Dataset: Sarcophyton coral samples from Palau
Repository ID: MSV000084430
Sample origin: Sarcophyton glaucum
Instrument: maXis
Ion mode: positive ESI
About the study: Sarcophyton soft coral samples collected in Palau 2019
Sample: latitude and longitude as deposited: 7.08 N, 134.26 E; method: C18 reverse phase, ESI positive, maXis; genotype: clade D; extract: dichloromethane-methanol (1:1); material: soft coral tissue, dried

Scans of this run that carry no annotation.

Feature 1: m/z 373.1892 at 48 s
{"mz": [105.0353,121.0686,145.0730,156.0539,175.0862,196.0968,234.9088,264.9705,265.0627,281.0997,285.9746,311.9440,313.9234,345.1892,355.9464,371.1732,373.1895],
 "intensity": [69,52,91,58,57,66,59,55,59,55,72,73,62,51,85,250,1000]}

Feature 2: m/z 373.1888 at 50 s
{"mz": [81.0330,93.0350,100.9381,105.0355,130.9735,161.0719,173.1079,188.8967,229.0987,231.1222,252.9326,268.9131,291.9234,297.9752,301.1282,303.1112,311.9347,331.9482,332.9299,355.1758,357.1562,364.8317,371.1738,371.2088,373.1885],
 "intensity": [103,58,99,116,61,103,137,56,61,74,58,55,76,93,53,65,61,91,57,55,64,54,298,137,1000]}

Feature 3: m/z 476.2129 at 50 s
{"mz": [119.0169,120.0495,121.0531,136.0483,137.0520,140.0410,157.0577,161.0745,166.0613,214.8967,255.0937,261.0285,283.1301,284.1334,329.4036,341.1725,343.1851,360.1829,377.9658,387.1778,392.2193,439.1380,451.8575,474.2218],
 "intensity": [62,565,64,1000,139,49,75,47,73,50,53,54,344,47,74,47,69,49,72,85,52,52,52,53]}

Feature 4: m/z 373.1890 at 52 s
{"mz": [107.0536,109.0691,112.9609,133.0724,135.0499,159.0934,173.0768,178.0315,181.0766,199.1259,243.9227,247.9218,268.9327,287.9315,288.9727,298.9747,313.9318,343.1844,355.9458,357.1987,371.1713,371.2118,373.1893],
 "intensity": [50,46,69,59,74,50,56,42,43,59,50,86,42,54,75,50,54,48,94,45,260,58,1000]}

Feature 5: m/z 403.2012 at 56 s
{"mz": [115.9279,131.0562,136.9998,142.0445,151.0152,155.0581,169.0761,177.0695,183.0970,187.0524,189.0690,198.1344,199.0584,221.1105,241.1813,259.1175,260.1152,265.0864,265.9313,267.1263,269.9286,273.0959,291.1445,295.1596,308.9670,341.1940,357.1585,358.2335,387.1636,401.1851,403.2004],
 "intensity": [73,53,41,48,49,54,72,43,41,43,61,46,44,46,68,121,45,46,73,53,49,46,48,44,44,59,46,48,44,42,1000]}

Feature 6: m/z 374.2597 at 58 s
{"mz": [58.0274,105.0367,119.0546,120.9457,121.0356,128.0339,133.0707,145.0365,145.0732,149.0695,157.0742,159.0898,173.0406,175.0874,181.0761,209.1151,225.0288,247.9151,300.9771,351.9490,353.9472,355.1802,356.1789,356.2531,372.2109,374.2595],
 "intensity": [74,155,141,58,58,54,97,73,88,56,56,56,57,70,82,55,53,101,55,66,56,74,58,82,52,1000]}

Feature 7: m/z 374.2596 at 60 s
{"mz": [58.0246,93.0352,107.0542,119.0549,130.9723,133.0716,135.0531,145.0749,156.0700,160.0550,163.0524,166.0607,177.0675,219.1193,239.1236,247.9126,276.9715,289.9264,299.1850,343.1735,355.9467,359.1817,372.1718,374.2621],
 "intensity": [108,101,170,156,142,139,111,112,135,97,144,94,169,100,104,127,108,110,94,97,101,92,222,1000]}

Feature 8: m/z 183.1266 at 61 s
{"mz": [72.0427,84.9243,90.9144,97.9362,100.8983,113.9317,120.9244,131.9451,140.9335,141.0006,141.9312,158.9454,159.9461,176.9568],
 "intensity": [1000,68,63,218,50,139,55,96,48,48,88,43,46,133]}

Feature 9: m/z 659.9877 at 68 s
{"mz": [268.9036,311.3892,325.1964,326.2067,327.2198,331.1367,339.1848,340.1871,341.1997,342.2014,343.1792,343.2150,345.2280,355.1467,355.1767,355.2171,356.1821,356.2177,357.1543,357.1919,359.2065,359.2455,360.2102,363.2050,375.1727,435.2718,444.6649,469.0712,526.3895,533.0857,602.0147,622.0298],
 "intensity": [51,51,157,59,196,70,276,122,1000,250,194,366,100,61,405,268,81,146,53,474,70,55,50,51,57,56,54,68,64,51,73,78]}

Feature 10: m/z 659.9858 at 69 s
{"mz": [145.0346,315.1523,325.1996,326.2080,327.1770,327.2154,328.2150,339.1785,340.1838,341.1976,342.2023,343.1744,343.2127,344.2132,345.2230,355.1793,355.2138,356.1883,356.2155,357.1909,358.1966,359.2102,379.2291,387.1775,536.8076,540.8394],
 "intensity": [56,50,169,75,56,101,50,129,101,1000,282,131,188,85,49,201,181,53,75,304,58,205,50,51,66,52]}

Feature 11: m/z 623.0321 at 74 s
{"mz": [269.9210,289.9284,290.9138,331.9422,333.9373,351.9490,352.9373,393.9624,413.9704,415.9651,455.9832,457.9783,475.9894,477.9852,540.0034,541.0060,558.0153,623.0311],
 "intensity": [47,59,41,100,36,71,35,186,123,105,175,51,196,317,811,94,285,1000]}

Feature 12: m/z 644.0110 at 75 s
{"mz": [279.1017,323.1852,325.2019,326.2019,327.1826,327.2189,328.2193,329.1223,329.1682,329.1922,329.2299,337.1708,339.1794,340.1851,341.1967,342.2019,343.1764,343.2074,357.1982,422.9324,428.9108,437.0333,517.9993,602.0275,622.0407,644.0076],
 "intensity": [39,95,1000,185,73,499,251,54,40,39,75,39,292,82,279,131,39,116,36,36,40,43,57,87,88,263]}

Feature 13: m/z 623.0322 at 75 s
{"mz": [269.9214,289.9297,331.9425,351.9498,393.9629,413.9697,415.9651,455.9816,457.9783,475.9894,477.9853,540.0039,541.0070,558.0155,559.0179,623.0320],
 "intensity": [41,51,97,68,182,121,115,145,49,177,329,807,81,280,40,1000]}

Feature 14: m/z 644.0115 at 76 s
{"mz": [226.9344,249.1135,321.1934,323.1842,325.2032,326.2054,327.1786,327.2171,328.2220,329.1230,329.1950,339.1819,341.1961,342.1982,343.1746,343.2081,345.2276,375.2101,582.0217,602.0224,622.0278,644.0083],
 "intensity": [32,32,33,50,1000,305,33,402,159,33,32,281,372,65,31,89,33,37,67,164,70,258]}

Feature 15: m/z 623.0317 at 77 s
{"mz": [289.9307,290.9118,291.9235,331.9425,333.9391,351.9507,353.9464,393.9624,413.9702,415.9669,455.9825,457.9799,475.9885,477.9847,478.9871,540.0031,541.0081,558.0147,623.0318],
 "intensity": [49,38,37,102,37,75,38,188,133,99,150,50,192,343,36,843,105,277,1000]}

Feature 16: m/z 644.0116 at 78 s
{"mz": [250.9177,301.0663,325.2022,326.2035,327.2175,328.2205,329.1619,339.1815,341.1963,342.1978,343.1796,343.2089,357.1909,518.0056,557.0202,602.0222,604.0386,622.0219,644.0114],
 "intensity": [50,40,1000,255,415,105,35,274,561,54,35,106,40,80,45,128,47,57,318]}

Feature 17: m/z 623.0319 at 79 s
{"mz": [269.9208,289.9290,290.9133,331.9426,351.9507,393.9612,395.9578,413.9699,415.9660,455.9820,457.9805,475.9892,477.9845,540.0039,541.0081,558.0152,623.0312],
 "intensity": [37,47,47,100,64,166,37,102,109,159,46,163,310,771,80,274,1000]}

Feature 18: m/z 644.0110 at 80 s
{"mz": [291.1465,323.1822,325.2018,326.2036,327.1854,327.2180,328.2183,329.1742,329.2327,339.1830,341.1971,342.2040,343.1660,343.2129,344.2110,345.2065,413.9599,602.0202,622.0397,644.0128],
 "intensity": [69,48,1000,201,65,531,72,45,38,261,317,110,45,74,35,58,35,131,44,256]}

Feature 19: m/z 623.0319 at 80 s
{"mz": [125.9624,287.9346,289.9293,290.9148,331.9424,351.9508,353.9460,393.9626,413.9696,415.9655,455.9813,457.9781,475.9893,477.9859,540.0043,541.0052,558.0156,623.0325],
 "intensity": [36,42,58,41,114,80,45,197,122,129,189,52,202,345,908,96,268,1000]}

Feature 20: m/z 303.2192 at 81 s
{"mz": [81.0329,91.0201,93.0359,95.0153,95.0509,105.0370,107.0531,109.0327,109.0690,119.0555,120.0601,121.0713,123.0871,131.0567,133.0722,135.0514,135.0889,143.0584,145.0752,147.0901,149.0697,155.0596,157.0753,159.0925,161.0712,163.0869,169.0776,171.0936,173.1087,175.0870,185.1095,189.1427,227.1616,267.1926,285.2068,303.2198],
 "intensity": [281,545,858,348,449,635,758,406,528,644,268,723,559,637,959,311,694,311,1000,630,334,276,662,747,489,643,280,324,458,470,314,259,543,316,311,330]}

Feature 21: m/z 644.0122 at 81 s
{"mz": [193.1036,263.1156,323.1844,325.2010,326.2073,327.1765,327.2189,328.2188,329.2253,339.1824,341.1985,342.1999,343.2164,345.2233,393.9323,533.0759,602.0230,608.8196,621.9995,644.0110],
 "intensity": [43,40,38,1000,350,34,488,102,34,302,540,130,119,54,32,40,196,33,39,229]}

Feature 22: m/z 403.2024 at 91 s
{"mz": [93.0358,105.0352,107.0522,115.9271,133.0718,143.0556,147.0594,164.9607,201.0212,219.0390,231.1143,245.1386,258.0602,259.0283,259.1151,273.0574,305.0615,313.1611,314.8727,316.1509,321.1863,323.8766,331.9405,341.2020,357.1187,359.1330,359.1847,361.1894,372.1814,373.1488,401.1869,401.2278,403.2007],
 "intensity": [32,36,41,42,43,35,31,32,31,39,36,35,39,31,94,40,34,31,30,39,30,37,33,65,49,32,61,38,46,31,83,35,1000]}

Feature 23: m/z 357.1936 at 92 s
{"mz": [144.9624,157.0793,183.0910,188.8964,197.1065,203.8283,258.8254,299.1866,355.1782,355.2111,357.1931],
 "intensity": [53,70,58,78,138,52,56,57,249,256,1000]}

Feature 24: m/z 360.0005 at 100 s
{"mz": [105.0370,119.0541,133.0721,135.0846,143.0589,147.0907,157.0731,159.0936,173.1078,175.0931,177.0645,197.1117,201.1123,206.9047,209.0715,209.1158,216.1258,253.1791,255.1880,267.9431,283.2046,297.9760,299.1516,339.1720,341.1914,343.1773,344.1812,357.1933,358.1960],
 "intensity": [311,353,251,174,281,211,184,276,186,216,202,274,214,236,167,174,186,164,279,169,246,224,167,167,234,1000,395,928,898]}

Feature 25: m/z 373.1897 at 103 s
{"mz": [120.9476,129.0406,145.0782,158.9742,163.0516,173.9254,175.0888,195.1001,203.0852,205.1051,247.9150,287.1257,315.1427,329.9470,331.1780,331.9407,355.1834,355.9465,371.1320,371.1733,373.1893],
 "intensity": [36,18,28,16,18,18,23,19,22,17,57,18,58,30,27,25,23,37,20,108,1000]}

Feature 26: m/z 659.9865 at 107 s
{"mz": [325.2041,326.2069,327.1742,327.2168,339.1788,340.1852,341.1964,342.2035,343.2152,344.2136,345.1900,345.2256,355.1763,355.2139,356.1798,356.2163,357.1925,358.1992,359.2039,361.2265,538.9589,602.0253],
 "intensity": [408,72,70,254,280,67,1000,215,382,67,53,95,441,234,74,127,557,60,100,98,64,67]}

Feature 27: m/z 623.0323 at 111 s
{"mz": [269.9203,287.9321,289.9276,290.9142,291.9246,309.9392,329.9460,331.9430,333.9400,351.9507,353.9456,373.9538,393.9627,395.9580,413.9684,415.9640,455.9821,457.9775,475.9887,477.9842,540.0035,541.0058,558.0148,559.0162,623.0323],
 "intensity": [40,40,66,44,37,38,39,108,38,70,52,40,190,40,148,123,182,61,209,365,862,97,297,37,1000]}

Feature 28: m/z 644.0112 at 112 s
{"mz": [205.0660,325.2011,326.2032,327.2191,328.2182,329.2266,339.1797,340.1834,341.1978,342.1925,343.1795,343.2117,357.1982,359.1762,414.8686,562.0148,573.0516,582.0262,602.0207,622.0177,644.0123],
 "intensity": [34,1000,193,440,95,36,300,96,377,67,36,119,63,54,43,36,33,42,119,47,291]}

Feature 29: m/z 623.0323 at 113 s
{"mz": [289.9273,331.9419,351.9486,353.9443,373.9537,393.9640,413.9696,415.9667,455.9799,457.9788,475.9892,477.9851,478.9843,540.0037,541.0059,558.0148,559.0172,623.0321],
 "intensity": [54,100,73,51,40,175,116,117,167,52,200,333,42,900,95,312,38,1000]}

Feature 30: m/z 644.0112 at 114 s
{"mz": [262.9533,324.1860,325.2010,326.2024,327.2157,328.2209,329.2240,339.1847,340.1854,341.1960,342.1689,342.2001,343.2146,373.1585,557.9548,582.0129,602.0247,622.0269,644.0160],
 "intensity": [26,25,1000,125,429,74,34,299,58,270,29,41,79,26,27,62,113,32,251]}

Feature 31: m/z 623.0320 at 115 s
{"mz": [269.9221,289.9308,329.9467,331.9424,351.9507,352.9366,353.9463,393.9623,413.9692,415.9663,455.9819,457.9749,475.9897,477.9856,540.0044,541.0076,558.0143,559.0172,623.0326],
 "intensity": [47,65,37,98,53,37,39,179,128,117,142,52,167,314,892,95,283,46,1000]}

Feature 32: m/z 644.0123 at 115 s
{"mz": [304.8969,309.1269,323.1935,325.2024,326.2057,327.2165,328.2190,329.2290,339.1821,341.1963,342.2006,343.2103,345.1632,345.2317,369.1602,369.3730,464.1369,514.6558,582.0215,602.0247,622.0270,642.3672,644.0128],
 "intensity": [40,29,42,1000,257,530,109,65,270,378,135,89,31,49,33,32,29,30,30,141,55,32,172]}

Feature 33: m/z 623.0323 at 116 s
{"mz": [269.9216,289.9303,331.9421,351.9496,353.9468,393.9621,413.9698,415.9648,455.9818,457.9802,475.9894,477.9845,478.9844,540.0031,541.0068,558.0137,623.0314],
 "intensity": [42,57,89,87,40,234,121,136,198,58,198,340,41,953,110,332,1000]}

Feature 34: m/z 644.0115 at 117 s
{"mz": [129.0405,290.8951,299.1471,321.1994,323.1925,325.1637,325.2027,326.2065,327.1821,327.2191,328.2201,329.2054,339.1785,340.1927,341.1984,342.2046,343.1780,343.2147,357.1905,511.0912,518.0169,602.0217,622.0281,644.0109],
 "intensity": [30,30,30,57,31,29,1000,258,54,448,70,38,255,35,390,69,35,73,32,29,32,77,47,213]}

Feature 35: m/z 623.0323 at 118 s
{"mz": [269.9227,289.9295,290.9129,331.9420,351.9490,353.9446,393.9630,413.9697,415.9657,455.9815,457.9778,475.9897,477.9848,540.0035,541.0054,558.0162,623.0322],
 "intensity": [48,70,39,96,79,40,205,150,124,182,68,182,331,863,87,266,1000]}

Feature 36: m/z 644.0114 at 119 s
{"mz": [104.0734,211.1267,320.1949,323.1854,325.2029,326.2075,327.1836,327.2169,328.2198,329.1955,339.1837,341.1545,341.1990,342.1658,342.2047,343.2147,355.2170,486.0383,523.0879,602.0209,644.0069],
 "intensity": [51,35,31,30,1000,416,48,533,213,31,239,31,430,31,94,95,29,29,44,136,176]}

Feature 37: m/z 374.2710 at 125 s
{"mz": [84.9925,107.0535,119.0554,121.0702,129.0405,131.0590,133.0734,135.0537,137.0668,145.0785,148.9830,149.0684,157.0744,163.0527,173.0715,173.1084,177.0692,187.0865,191.0837,201.1057,213.1079,246.9064,288.9741,289.9293,297.1879,315.1408,359.1758,372.1765],
 "intensity": [1000,495,268,210,225,520,410,232,259,212,223,210,289,612,297,210,873,274,276,327,212,253,291,280,438,291,257,263]}

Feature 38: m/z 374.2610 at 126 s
{"mz": [84.9929,93.0351,95.0499,100.9380,105.0367,107.0539,109.0705,119.0537,121.0697,133.0731,135.0515,135.0903,143.0577,145.0732,149.0679,157.0766,159.0907,165.0639,166.0618,169.0747,173.0712,173.1084,175.0871,177.0673,178.0689,183.0937,185.1115,191.0841,199.0951,209.1215,213.1070,217.1004,247.9207,297.1947,372.2073,374.2611],
 "intensity": [256,164,74,75,224,91,108,170,76,141,77,74,142,77,114,75,251,79,97,75,78,100,145,427,111,83,83,93,80,103,103,102,98,122,74,1000]}

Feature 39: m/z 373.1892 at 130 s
{"mz": [84.9214,107.0519,120.9454,145.0758,171.0468,197.1115,214.8991,230.8720,234.1246,247.9170,267.9310,271.9199,276.9759,287.9333,311.9389,331.9417,345.1914,348.0021,355.1798,371.1737,371.2049,373.1901],
 "intensity": [58,90,55,73,58,62,56,61,62,81,60,110,62,66,173,87,69,60,65,204,130,1000]}

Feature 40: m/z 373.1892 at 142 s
{"mz": [91.0208,100.9395,105.0364,118.9533,119.0547,120.9472,133.0764,159.0966,169.0796,175.0502,183.0896,186.0782,186.9417,247.9160,250.9252,297.9735,311.9359,315.1404,355.9427,357.1971,371.1751,373.1891],
 "intensity": [54,44,66,47,60,77,48,59,45,55,47,49,54,71,41,85,43,49,81,46,153,1000]}
